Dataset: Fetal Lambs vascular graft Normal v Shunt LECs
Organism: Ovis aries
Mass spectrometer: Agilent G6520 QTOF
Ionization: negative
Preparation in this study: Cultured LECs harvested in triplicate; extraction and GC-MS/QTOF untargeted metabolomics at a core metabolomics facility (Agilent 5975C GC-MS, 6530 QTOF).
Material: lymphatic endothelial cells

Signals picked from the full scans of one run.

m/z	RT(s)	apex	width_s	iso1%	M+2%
202.029	357	1.1e3	41	-	-
1008.020	357	1.0e3	16	-	-
262.931	357	9.2e2	38	-	-
250.018	357	9.0e2	51	-	-
280.236	358	1.3e3	122	-	-
416.811	358	9.0e2	33	-	-
138.869	358	8.9e2	92	-	-
470.888	358	8.1e2	8	-	-
301.212	358	7.8e2	7	-	-
249.978	359	1.3e3	6	-	-
396.839	359	8.8e2	21	-	-
1031.014	359	8.4e2	91	-	-
544.960	360	7.8e2	17	-	-
138.019	361	1.5e3	48	-	-
247.055	361	1.3e3	30	-	-
498.873	361	9.0e2	13	-	-
176.986	361	8.5e2	4	-	-
285.098	362	1.1e3	16	-	-
222.025	362	8.2e2	5	-	-
249.976	364	1.3e3	10	-	-
218.929	364	8.7e2	9	-	-
158.919	364	8.4e2	48	-	-
194.884	365	1.6e3	7	-	-
243.968	365	1.4e3	40	-	-
196.878	365	1.2e3	8	-	-
235.180	365	1.0e3	91	-	-
313.179	366	1.6e3	20	-	-
414.818	366	1.2e3	9	-	-
482.941	366	1.1e3	10	-	-
194.986	366	1.0e3	24	-	-
262.930	366	9.3e2	15	-	-
194.934	367	1.3e3	10	-	-
186.965	367	9.3e2	22	-	-
470.882	367	9.3e2	7	-	-
269.244	367	8.7e2	8	-	-
342.963	367	8.1e2	15	-	-
176.928	368	9.9e2	49	-	-
255.022	368	8.1e2	32	-	-
198.873	368	7.9e2	16	-	-
249.973	369	1.2e3	13	-	-
